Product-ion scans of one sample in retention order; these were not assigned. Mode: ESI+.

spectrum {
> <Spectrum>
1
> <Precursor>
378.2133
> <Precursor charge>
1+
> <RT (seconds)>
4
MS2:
360.113 ... 100
97.065 ... 92
131.071 ... 73
113.059 ... 70
269.143 ... 63
99.044 ... 62
169.866 ... 54
316.754 ... 49
157.086 ... 49
174.131 ... 40
}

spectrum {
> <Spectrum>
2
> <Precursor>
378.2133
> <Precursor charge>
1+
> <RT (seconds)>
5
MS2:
360.210 ... 100
361.143 ... 56
99.043 ... 29
157.161 ... 24
343.116 ... 23
97.122 ... 20
123.066 ... 19
113.073 ... 16
289.310 ... 16
320.108 ... 15
248.185 ... 15
231.117 ... 14
332.293 ... 14
115.076 ... 14
319.000 ... 13
101.124 ... 12
315.033 ... 11
111.108 ... 11
139.135 ... 10
318.070 ... 10
185.147 ... 10
334.234 ... 10
}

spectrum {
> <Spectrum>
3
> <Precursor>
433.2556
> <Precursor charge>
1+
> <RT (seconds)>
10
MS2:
415.182 ... 100
416.185 ... 86
320.918 ... 29
373.177 ... 23
275.159 ... 18
322.962 ... 17
398.266 ... 17
289.068 ... 15
313.161 ... 15
375.347 ... 13
307.176 ... 13
345.188 ... 13
389.285 ... 12
141.141 ... 12
271.116 ... 10
359.082 ... 10
335.105 ... 9
331.285 ... 8
347.996 ... 8
318.954 ... 8
263.140 ... 8
371.241 ... 7
}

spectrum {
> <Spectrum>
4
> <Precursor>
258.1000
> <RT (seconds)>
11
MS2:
241.108 ... 100
240.232 ... 20
223.214 ... 10
213.097 ... 6
197.178 ... 4
199.180 ... 4
198.103 ... 3
214.229 ... 3
186.223 ... 2
113.120 ... 2
}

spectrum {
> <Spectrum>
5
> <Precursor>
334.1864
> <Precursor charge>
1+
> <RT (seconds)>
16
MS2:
317.107 ... 100
101.010 ... 53
316.164 ... 36
149.068 ... 33
171.151 ... 32
169.012 ... 29
299.180 ... 27
99.070 ... 22
167.043 ... 22
113.136 ... 20
115.019 ... 20
109.004 ... 19
123.142 ... 16
141.077 ... 16
157.013 ... 15
111.122 ... 15
204.098 ... 12
95.094 ... 9
155.007 ... 9
125.073 ... 8
241.102 ... 8
289.124 ... 8
}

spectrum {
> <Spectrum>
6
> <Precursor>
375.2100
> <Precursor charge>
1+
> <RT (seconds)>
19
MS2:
357.133 ... 100
358.141 ... 94
319.062 ... 53
317.108 ... 31
331.002 ... 26
314.999 ... 24
339.171 ... 22
340.130 ... 18
313.144 ... 13
197.077 ... 12
311.199 ... 12
169.093 ... 12
287.198 ... 12
332.050 ... 12
301.202 ... 11
314.246 ... 11
291.156 ... 10
329.237 ... 10
138.998 ... 9
141.128 ... 8
279.111 ... 8
193.241 ... 8
}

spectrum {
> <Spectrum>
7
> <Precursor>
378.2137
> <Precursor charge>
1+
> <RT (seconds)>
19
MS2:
99.044 ... 100
360.113 ... 80
97.065 ... 71
101.061 ... 67
115.076 ... 58
141.092 ... 53
123.079 ... 52
144.883 ... 50
112.934 ... 47
91.079 ... 44
}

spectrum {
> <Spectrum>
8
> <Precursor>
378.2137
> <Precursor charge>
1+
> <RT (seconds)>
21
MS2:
361.145 ... 100
360.205 ... 69
343.153 ... 36
111.066 ... 27
157.138 ... 27
97.041 ... 23
334.171 ... 21
101.100 ... 21
113.100 ... 20
319.079 ... 18
317.123 ... 17
141.092 ... 17
115.121 ... 15
123.003 ... 14
316.218 ... 13
320.325 ... 12
332.336 ... 11
248.102 ... 10
143.060 ... 10
361.877 ... 9
131.141 ... 9
139.124 ... 9
}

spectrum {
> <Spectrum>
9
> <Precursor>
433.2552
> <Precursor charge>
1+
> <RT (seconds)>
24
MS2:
415.335 ... 100
416.262 ... 82
373.201 ... 27
313.237 ... 24
320.971 ... 23
322.992 ... 23
375.149 ... 21
345.195 ... 20
397.283 ... 20
389.249 ... 15
275.233 ... 13
141.121 ... 13
289.195 ... 12
401.250 ... 7
382.355 ... 7
398.244 ... 7
311.344 ... 6
209.099 ... 6
335.168 ... 6
298.271 ... 5
361.262 ... 5
387.379 ... 5
}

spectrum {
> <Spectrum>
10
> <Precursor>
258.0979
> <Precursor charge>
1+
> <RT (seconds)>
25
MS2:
241.088 ... 100
240.079 ... 24
222.995 ... 18
213.270 ... 6
212.136 ... 6
215.169 ... 3
171.147 ... 3
173.071 ... 3
113.010 ... 3
224.217 ... 3
230.249 ... 2
199.061 ... 2
}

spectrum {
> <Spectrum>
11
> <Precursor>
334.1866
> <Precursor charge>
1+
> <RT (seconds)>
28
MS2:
317.146 ... 100
171.183 ... 46
316.362 ... 38
115.126 ... 32
169.147 ... 30
97.025 ... 29
299.207 ... 28
113.031 ... 27
109.137 ... 24
149.110 ... 23
111.111 ... 23
123.057 ... 22
157.096 ... 20
167.057 ... 20
99.131 ... 19
256.998 ... 18
139.061 ... 15
155.157 ... 14
131.020 ... 12
95.038 ... 11
271.178 ... 9
274.129 ... 8
}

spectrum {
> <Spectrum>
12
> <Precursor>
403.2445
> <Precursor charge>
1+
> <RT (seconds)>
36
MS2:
385.111 ... 100
386.184 ... 94
271.005 ... 46
329.166 ... 41
197.084 ... 38
255.188 ... 37
283.126 ... 27
343.075 ... 26
359.114 ... 22
368.361 ... 20
345.160 ... 20
123.093 ... 20
347.212 ... 19
361.339 ... 17
304.902 ... 15
357.337 ... 15
211.168 ... 14
375.195 ... 14
346.121 ... 14
340.823 ... 14
367.125 ... 14
137.026 ... 13
}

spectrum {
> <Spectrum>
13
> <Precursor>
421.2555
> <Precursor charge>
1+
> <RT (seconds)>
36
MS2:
333.201 ... 100
123.081 ... 75
100.951 ... 49
192.176 ... 47
193.006 ... 46
}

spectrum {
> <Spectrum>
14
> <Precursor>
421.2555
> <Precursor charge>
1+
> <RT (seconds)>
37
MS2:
403.237 ... 100
363.098 ... 40
361.144 ... 30
404.224 ... 27
385.287 ... 14
333.247 ... 14
377.182 ... 13
261.121 ... 10
339.051 ... 8
393.054 ... 8
291.145 ... 8
359.394 ... 7
320.986 ... 7
336.954 ... 7
239.254 ... 7
193.138 ... 6
301.171 ... 6
267.215 ... 6
231.213 ... 6
322.020 ... 6
347.290 ... 5
323.064 ... 5
}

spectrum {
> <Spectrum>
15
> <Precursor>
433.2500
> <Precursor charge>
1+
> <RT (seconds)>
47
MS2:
415.155 ... 100
416.207 ... 72
322.897 ... 30
320.912 ... 26
372.938 ... 25
345.212 ... 21
389.318 ... 17
375.159 ... 17
275.208 ... 14
329.100 ... 13
335.108 ... 13
289.076 ... 11
127.172 ... 10
387.258 ... 10
398.279 ... 9
209.123 ... 8
319.012 ... 8
391.197 ... 7
312.975 ... 7
333.387 ... 7
346.139 ... 7
371.349 ... 6
}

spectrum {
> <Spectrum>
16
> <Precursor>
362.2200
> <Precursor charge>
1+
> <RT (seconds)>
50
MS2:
345.155 ... 100
344.393 ... 25
327.177 ... 19
99.047 ... 16
302.062 ... 11
157.089 ... 10
113.020 ... 9
232.043 ... 9
277.110 ... 9
319.111 ... 8
304.226 ... 7
111.104 ... 7
285.169 ... 7
101.119 ... 6
303.063 ... 6
123.130 ... 6
299.143 ... 5
305.173 ... 5
115.020 ... 5
97.127 ... 5
317.185 ... 4
295.266 ... 4
}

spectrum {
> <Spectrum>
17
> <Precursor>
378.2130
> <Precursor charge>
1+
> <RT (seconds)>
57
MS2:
99.044 ... 100
97.064 ... 48
101.060 ... 42
115.076 ... 41
360.178 ... 34
360.114 ... 33
276.882 ... 32
354.926 ... 31
257.969 ... 30
133.080 ... 29
144.100 ... 28
131.930 ... 27
109.897 ... 26
98.109 ... 26
134.041 ... 26
}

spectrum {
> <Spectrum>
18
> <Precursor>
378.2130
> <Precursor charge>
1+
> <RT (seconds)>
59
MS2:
360.281 ... 100
343.189 ... 50
361.213 ... 44
115.084 ... 36
247.978 ... 31
111.115 ... 31
97.012 ... 30
123.113 ... 26
319.015 ... 25
157.184 ... 24
101.004 ... 19
318.038 ... 18
292.979 ... 17
297.122 ... 15
142.141 ... 15
290.172 ... 15
113.069 ... 14
141.185 ... 14
315.079 ... 12
349.858 ... 11
342.296 ... 11
320.302 ... 11
}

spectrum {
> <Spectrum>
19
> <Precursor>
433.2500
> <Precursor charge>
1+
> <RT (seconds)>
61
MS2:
416.169 ... 100
415.194 ... 100
320.907 ... 51
322.862 ... 43
373.068 ... 42
345.249 ... 34
389.140 ... 32
375.313 ... 24
275.163 ... 21
313.141 ... 19
397.361 ... 19
289.195 ... 18
379.334 ... 15
211.015 ... 15
335.220 ... 14
327.358 ... 13
371.069 ... 13
370.130 ... 12
273.184 ... 12
398.219 ... 11
391.178 ... 11
261.127 ... 11
}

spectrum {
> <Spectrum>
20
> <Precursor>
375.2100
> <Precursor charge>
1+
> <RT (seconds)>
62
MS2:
357.144 ... 100
358.199 ... 66
319.153 ... 53
315.011 ... 36
317.094 ... 25
287.054 ... 17
331.178 ... 16
340.166 ... 15
255.118 ... 14
273.310 ... 14
339.273 ... 14
359.317 ... 13
113.988 ... 12
293.241 ... 11
299.139 ... 11
270.233 ... 10
330.270 ... 10
262.973 ... 10
347.305 ... 9
261.182 ... 9
298.351 ... 9
187.175 ... 9
}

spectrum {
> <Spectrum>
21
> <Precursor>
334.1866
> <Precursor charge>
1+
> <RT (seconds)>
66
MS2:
317.134 ... 100
101.025 ... 39
171.130 ... 37
97.130 ... 35
316.250 ... 27
115.050 ... 25
169.063 ... 22
109.046 ... 22
299.162 ... 22
113.074 ... 21
110.991 ... 19
167.080 ... 16
123.125 ... 15
149.035 ... 15
156.995 ... 12
271.159 ... 11
187.107 ... 9
131.109 ... 9
153.058 ... 9
140.982 ... 9
257.252 ... 9
183.160 ... 9
}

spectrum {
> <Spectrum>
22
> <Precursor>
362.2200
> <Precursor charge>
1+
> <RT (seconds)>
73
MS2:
345.146 ... 100
344.271 ... 37
99.115 ... 16
327.208 ... 15
97.122 ... 8
113.100 ... 7
285.165 ... 7
157.073 ... 7
101.136 ... 7
319.008 ... 6
303.103 ... 6
304.129 ... 5
111.151 ... 5
232.223 ... 4
115.121 ... 4
201.087 ... 4
215.197 ... 4
299.162 ... 4
123.144 ... 4
318.055 ... 4
305.046 ... 3
219.114 ... 3
}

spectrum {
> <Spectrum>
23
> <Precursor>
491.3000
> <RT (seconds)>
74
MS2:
473.171 ... 100
474.183 ... 44
433.192 ... 37
431.171 ... 34
455.220 ... 31
446.828 ... 29
371.026 ... 28
456.279 ... 25
403.246 ... 22
361.127 ... 20
445.321 ... 18
429.262 ... 18
345.073 ... 18
435.198 ... 17
377.153 ... 13
432.294 ... 11
430.436 ... 11
285.049 ... 11
428.344 ... 11
472.258 ... 11
347.182 ... 10
303.258 ... 10
}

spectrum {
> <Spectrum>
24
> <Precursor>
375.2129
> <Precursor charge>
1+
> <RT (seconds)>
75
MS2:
357.121 ... 100
358.108 ... 52
319.073 ... 38
331.011 ... 37
315.137 ... 30
317.001 ... 25
339.836 ... 21
287.147 ... 20
329.147 ... 16
333.095 ... 16
298.204 ... 11
270.249 ... 11
301.164 ... 10
312.293 ... 10
231.074 ... 9
271.154 ... 9
263.186 ... 9
279.139 ... 9
153.192 ... 8
317.897 ... 7
316.023 ... 7
347.425 ... 7
}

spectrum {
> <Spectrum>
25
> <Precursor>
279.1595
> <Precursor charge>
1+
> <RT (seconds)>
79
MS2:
279.158 ... 100
149.024 ... 47
261.148 ... 15
123.080 ... 15
137.096 ... 13
243.140 ... 9
261.185 ... 9
191.106 ... 9
219.139 ... 8
233.154 ... 8
109.101 ... 8
121.101 ... 7
219.102 ... 7
261.109 ... 7
221.115 ... 7
261.220 ... 6
163.111 ... 6
229.925 ... 6
149.132 ... 6
147.116 ... 6
173.132 ... 5
123.117 ... 5
}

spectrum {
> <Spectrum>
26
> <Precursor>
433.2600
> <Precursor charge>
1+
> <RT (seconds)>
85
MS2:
416.171 ... 100
415.160 ... 89
322.850 ... 37
389.230 ... 36
320.971 ... 34
345.162 ... 30
375.159 ... 29
373.194 ... 29
141.153 ... 22
398.111 ... 20
275.086 ... 19
392.160 ... 14
289.174 ... 13
357.207 ... 12
397.295 ... 12
123.102 ... 12
387.184 ... 11
245.248 ... 11
255.190 ... 9
303.157 ... 9
391.293 ... 9
329.216 ... 9
}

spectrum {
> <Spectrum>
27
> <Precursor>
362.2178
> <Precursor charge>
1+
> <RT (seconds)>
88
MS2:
345.158 ... 100
327.148 ... 19
344.096 ... 19
157.062 ... 12
113.055 ... 12
99.069 ... 10
141.051 ... 10
123.073 ... 9
285.133 ... 8
302.296 ... 7
303.103 ... 6
299.195 ... 6
111.123 ... 6
277.054 ... 6
318.262 ... 5
181.188 ... 5
139.045 ... 4
305.241 ... 4
275.246 ... 4
115.124 ... 4
331.203 ... 4
101.070 ... 4
}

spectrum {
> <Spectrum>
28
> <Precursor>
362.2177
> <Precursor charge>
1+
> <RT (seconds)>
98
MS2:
345.136 ... 100
344.105 ... 26
327.280 ... 16
156.999 ... 15
99.077 ... 15
302.191 ... 12
326.679 ... 11
113.118 ... 11
97.128 ... 10
111.099 ... 7
115.154 ... 7
123.043 ... 6
319.075 ... 6
285.228 ... 5
281.015 ... 4
303.076 ... 4
127.074 ... 4
277.047 ... 4
249.173 ... 4
101.109 ... 4
171.100 ... 4
265.078 ... 3
}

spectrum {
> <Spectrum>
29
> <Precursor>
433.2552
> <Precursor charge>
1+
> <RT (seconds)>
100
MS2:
415.183 ... 100
416.292 ... 70
373.105 ... 33
320.979 ... 26
374.941 ... 26
345.175 ... 22
322.886 ... 19
398.119 ... 19
275.310 ... 17
389.002 ... 16
313.159 ... 11
289.232 ... 11
303.137 ... 9
211.085 ... 9
391.313 ... 9
141.046 ... 8
359.129 ... 8
279.220 ... 8
371.302 ... 8
123.027 ... 7
319.042 ... 7
348.683 ... 7
}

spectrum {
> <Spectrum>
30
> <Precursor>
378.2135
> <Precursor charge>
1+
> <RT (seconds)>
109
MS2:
378.209 ... 100
360.178 ... 66
361.132 ... 59
99.030 ... 19
157.086 ... 18
115.093 ... 17
111.126 ... 17
318.102 ... 16
123.121 ... 14
155.163 ... 12
320.219 ... 12
343.188 ... 12
113.113 ... 11
336.746 ... 10
318.943 ... 9
95.043 ... 9
97.113 ... 9
109.083 ... 7
83.071 ... 7
139.106 ... 7
149.100 ... 7
125.117 ... 6
}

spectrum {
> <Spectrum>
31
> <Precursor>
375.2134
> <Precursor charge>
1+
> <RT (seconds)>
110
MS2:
357.211 ... 100
358.137 ... 61
319.115 ... 36
315.117 ... 26
317.189 ... 20
331.046 ... 19
287.097 ... 12
339.244 ... 12
313.233 ... 10
329.336 ... 10
358.895 ... 10
255.111 ... 9
347.233 ... 9
293.238 ... 9
290.973 ... 8
340.100 ... 7
165.133 ... 7
274.981 ... 7
271.239 ... 7
330.272 ... 6
337.921 ... 6
215.199 ... 6
}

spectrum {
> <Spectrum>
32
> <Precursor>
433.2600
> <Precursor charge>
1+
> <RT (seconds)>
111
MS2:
415.345 ... 100
416.338 ... 91
373.185 ... 53
322.912 ... 35
320.956 ... 33
388.944 ... 27
345.143 ... 23
375.199 ... 20
398.267 ... 20
397.154 ... 18
289.267 ... 18
374.299 ... 14
387.314 ... 13
275.230 ... 13
401.312 ... 13
371.215 ... 12
209.158 ... 12
313.215 ... 12
405.348 ... 12
333.360 ... 11
319.003 ... 11
361.305 ... 10
}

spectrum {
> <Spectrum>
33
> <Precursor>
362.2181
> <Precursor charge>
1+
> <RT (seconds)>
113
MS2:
345.135 ... 100
344.172 ... 24
99.139 ... 14
327.179 ... 14
112.939 ... 11
101.049 ... 9
285.183 ... 9
299.053 ... 9
303.029 ... 8
157.098 ... 8
302.213 ... 8
231.955 ... 6
319.113 ... 6
305.165 ... 6
115.111 ... 6
326.243 ... 5
317.158 ... 5
215.120 ... 5
304.173 ... 4
318.145 ... 4
295.213 ... 4
141.148 ... 3
}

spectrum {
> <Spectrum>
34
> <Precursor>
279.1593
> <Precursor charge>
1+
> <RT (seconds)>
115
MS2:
279.158 ... 100
149.024 ... 63
137.096 ... 15
261.148 ... 14
123.081 ... 13
221.115 ... 11
243.138 ... 10
233.116 ... 9
261.111 ... 9
191.106 ... 8
219.101 ... 8
135.081 ... 8
121.101 ... 7
191.145 ... 7
151.112 ... 7
109.065 ... 7
233.154 ... 7
123.117 ... 6
261.222 ... 6
109.101 ... 6
163.111 ... 6
149.096 ... 5
}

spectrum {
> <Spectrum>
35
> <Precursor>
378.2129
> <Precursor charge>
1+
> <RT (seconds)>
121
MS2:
360.117 ... 100
361.180 ... 80
99.059 ... 53
343.266 ... 36
318.205 ... 33
113.143 ... 33
111.131 ... 29
248.206 ... 27
123.102 ... 25
293.135 ... 23
157.101 ... 22
342.346 ... 22
115.144 ... 22
304.299 ... 22
320.223 ... 21
334.394 ... 20
315.201 ... 18
141.103 ... 18
346.208 ... 16
355.425 ... 15
101.139 ... 15
336.698 ... 15
}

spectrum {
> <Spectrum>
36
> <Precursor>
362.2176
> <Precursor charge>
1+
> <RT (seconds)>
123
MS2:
345.217 ... 100
344.238 ... 23
327.235 ... 20
101.062 ... 12
99.068 ... 12
113.055 ... 10
97.089 ... 9
302.929 ... 8
157.199 ... 7
317.186 ... 7
141.158 ... 7
302.108 ... 7
123.122 ... 6
299.094 ... 5
285.209 ... 5
319.197 ... 4
167.152 ... 4
115.096 ... 4
257.233 ... 3
169.189 ... 3
127.085 ... 3
201.216 ... 3
}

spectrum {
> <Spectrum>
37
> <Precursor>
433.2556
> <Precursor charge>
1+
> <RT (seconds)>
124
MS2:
415.196 ... 100
416.207 ... 87
373.178 ... 30
320.994 ... 29
388.955 ... 24
323.000 ... 23
375.281 ... 15
275.178 ... 12
345.068 ... 11
313.026 ... 11
141.181 ... 11
329.200 ... 10
347.994 ... 10
359.132 ... 10
343.157 ... 9
387.182 ... 9
289.226 ... 9
211.122 ... 9
397.071 ... 9
371.227 ... 8
398.157 ... 8
209.120 ... 8
}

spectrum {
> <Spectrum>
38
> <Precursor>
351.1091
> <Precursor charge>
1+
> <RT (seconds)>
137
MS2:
192.096 ... 100
210.129 ... 65
191.090 ... 46
163.117 ... 46
193.102 ... 43
164.123 ... 36
304.316 ... 18
211.135 ... 18
171.120 ... 17
303.310 ... 14
162.111 ... 9
133.084 ... 7
134.091 ... 5
165.129 ... 3
194.108 ... 3
308.170 ... 3
172.124 ... 3
191.113 ... 3
209.123 ... 3
115.093 ... 2
192.116 ... 2
}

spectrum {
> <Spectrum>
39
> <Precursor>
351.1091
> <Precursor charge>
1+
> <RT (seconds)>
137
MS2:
210.102 ... 100
332.300 ... 54
211.114 ... 44
331.320 ... 29
333.266 ... 27
304.282 ... 22
163.126 ... 12
303.304 ... 11
192.076 ... 8
305.287 ... 8
318.301 ... 7
164.146 ... 5
193.096 ... 5
191.078 ... 4
330.257 ... 3
171.123 ... 3
162.136 ... 3
218.195 ... 3
308.152 ... 3
319.301 ... 3
229.281 ... 2
133.090 ... 2
}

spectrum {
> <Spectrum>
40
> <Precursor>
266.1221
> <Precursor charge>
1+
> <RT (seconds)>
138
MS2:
248.097 ... 100
220.103 ... 52
247.113 ... 41
219.124 ... 23
234.088 ... 16
191.103 ... 12
249.053 ... 4
190.121 ... 4
233.068 ... 3
}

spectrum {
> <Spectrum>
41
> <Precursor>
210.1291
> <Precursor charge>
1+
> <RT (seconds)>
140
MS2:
192.096 ... 100
193.102 ... 45
191.090 ... 27
150.086 ... 20
147.115 ... 11
160.111 ... 10
106.086 ... 9
159.107 ... 8
151.092 ... 7
178.122 ... 6
177.118 ... 6
146.112 ... 6
164.142 ... 5
149.080 ... 5
164.123 ... 4
150.055 ... 3
148.106 ... 3
163.118 ... 3
136.106 ... 2
}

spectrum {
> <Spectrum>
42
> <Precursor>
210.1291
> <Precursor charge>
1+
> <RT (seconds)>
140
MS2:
192.095 ... 100
193.105 ... 50
191.124 ... 31
}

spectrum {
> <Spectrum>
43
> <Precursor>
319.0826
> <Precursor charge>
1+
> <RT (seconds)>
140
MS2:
301.124 ... 100
300.130 ... 86
302.079 ... 53
272.175 ... 49
299.171 ... 33
273.189 ... 28
271.197 ... 27
163.117 ... 24
291.227 ... 14
164.206 ... 14
287.196 ... 13
259.195 ... 12
157.161 ... 11
229.246 ... 11
283.223 ... 11
133.028 ... 10
191.122 ... 9
162.029 ... 9
221.086 ... 9
286.169 ... 8
169.182 ... 7
277.156 ... 7
}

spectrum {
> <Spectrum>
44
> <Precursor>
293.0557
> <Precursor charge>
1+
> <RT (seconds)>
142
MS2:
215.050 ... 100
260.987 ... 95
275.039 ... 60
197.033 ... 38
243.036 ... 13
}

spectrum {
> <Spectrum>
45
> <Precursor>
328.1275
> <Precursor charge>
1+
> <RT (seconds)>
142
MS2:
311.193 ... 100
310.173 ... 28
114.063 ... 22
133.056 ... 14
222.214 ... 9
285.143 ... 9
134.163 ... 8
196.125 ... 6
177.148 ... 5
178.183 ... 5
296.118 ... 4
283.233 ... 3
293.300 ... 3
284.237 ... 3
132.127 ... 3
300.301 ... 3
221.170 ... 2
306.679 ... 2
208.139 ... 2
269.124 ... 2
240.279 ... 2
268.119 ... 2
}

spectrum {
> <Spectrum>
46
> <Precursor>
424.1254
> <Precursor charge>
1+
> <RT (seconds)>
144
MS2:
132.066 ... 100
415.382 ... 38
406.243 ... 13
407.177 ... 11
311.208 ... 7
366.276 ... 5
321.310 ... 5
210.213 ... 5
164.203 ... 4
293.172 ... 4
331.247 ... 3
364.324 ... 3
381.137 ... 3
378.415 ... 2
}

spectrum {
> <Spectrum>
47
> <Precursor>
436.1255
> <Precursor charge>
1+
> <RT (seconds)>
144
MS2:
323.057 ... 100
114.063 ... 37
322.269 ... 3
}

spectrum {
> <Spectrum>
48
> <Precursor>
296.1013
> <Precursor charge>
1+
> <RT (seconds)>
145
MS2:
150.078 ... 100
236.138 ... 63
193.132 ... 12
103.039 ... 6
279.145 ... 3
157.083 ... 3
101.060 ... 3
131.071 ... 2
114.066 ... 2
}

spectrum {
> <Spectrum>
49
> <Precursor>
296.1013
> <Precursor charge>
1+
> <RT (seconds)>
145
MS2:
150.078 ... 100
279.164 ... 97
278.079 ... 66
236.110 ... 20
237.210 ... 13
252.183 ... 10
250.200 ... 10
264.181 ... 8
221.173 ... 5
147.137 ... 5
260.282 ... 5
254.163 ... 5
166.099 ... 4
218.215 ... 4
238.063 ... 4
217.245 ... 4
164.100 ... 4
193.211 ... 3
209.119 ... 3
210.099 ... 3
253.279 ... 3
146.062 ... 3
}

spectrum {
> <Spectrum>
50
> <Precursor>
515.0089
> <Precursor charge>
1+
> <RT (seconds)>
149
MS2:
186.996 ... 100
268.999 ... 53
104.992 ... 35
}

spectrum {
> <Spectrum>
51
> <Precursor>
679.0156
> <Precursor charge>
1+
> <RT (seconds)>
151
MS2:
268.999 ... 100
186.996 ... 48
104.992 ... 11
}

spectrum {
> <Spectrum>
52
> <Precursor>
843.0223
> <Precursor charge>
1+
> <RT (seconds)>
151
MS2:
678.987 ... 100
760.961 ... 37
515.016 ... 15
596.976 ... 4
}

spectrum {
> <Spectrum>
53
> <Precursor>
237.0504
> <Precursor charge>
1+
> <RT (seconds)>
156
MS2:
205.095 ... 100
219.167 ... 34
119.078 ... 21
149.161 ... 13
162.140 ... 13
123.106 ... 12
163.180 ... 8
173.116 ... 7
113.013 ... 6
137.136 ... 6
218.277 ... 5
185.171 ... 5
177.159 ... 5
195.246 ... 5
161.094 ... 5
201.113 ... 4
179.155 ... 3
171.172 ... 3
141.055 ... 2
138.055 ... 2
}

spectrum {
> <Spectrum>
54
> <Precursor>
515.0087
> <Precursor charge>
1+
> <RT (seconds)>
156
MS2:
186.996 ... 100
268.999 ... 49
104.992 ... 33
}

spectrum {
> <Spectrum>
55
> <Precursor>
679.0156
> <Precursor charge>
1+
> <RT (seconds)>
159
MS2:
268.999 ... 100
186.996 ... 48
104.992 ... 11
}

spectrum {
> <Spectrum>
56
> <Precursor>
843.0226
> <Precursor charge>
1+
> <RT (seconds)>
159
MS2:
678.961 ... 100
760.952 ... 35
514.976 ... 14
596.972 ... 4
}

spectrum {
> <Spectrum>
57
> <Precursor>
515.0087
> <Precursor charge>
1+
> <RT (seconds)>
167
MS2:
186.996 ... 100
268.999 ... 46
104.992 ... 33
}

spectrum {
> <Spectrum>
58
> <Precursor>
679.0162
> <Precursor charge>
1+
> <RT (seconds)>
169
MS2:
268.999 ... 100
186.996 ... 50
104.992 ... 12
}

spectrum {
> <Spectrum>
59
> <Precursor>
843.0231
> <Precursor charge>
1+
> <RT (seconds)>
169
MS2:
678.955 ... 100
760.989 ... 40
514.943 ... 17
597.123 ... 4
679.557 ... 2
759.462 ... 2
}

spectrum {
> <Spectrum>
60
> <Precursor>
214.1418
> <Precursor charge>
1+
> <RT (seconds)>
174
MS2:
168.214 ... 100
195.063 ... 69
158.174 ... 64
140.170 ... 52
185.142 ... 49
197.189 ... 46
128.170 ... 37
61.006 ... 36
178.135 ... 27
131.123 ... 27
182.231 ... 25
167.155 ... 23
172.141 ... 16
161.156 ... 16
180.058 ... 15
181.070 ... 13
169.187 ... 12
184.228 ... 8
127.111 ... 8
}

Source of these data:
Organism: Homo sapiens
MS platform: LTQ Velos ETD
Sample: clinical group: reference population, no known metabolic disease; material: cerebrospinal fluid; method: LC-MS/MS lipidomics, positive mode
Data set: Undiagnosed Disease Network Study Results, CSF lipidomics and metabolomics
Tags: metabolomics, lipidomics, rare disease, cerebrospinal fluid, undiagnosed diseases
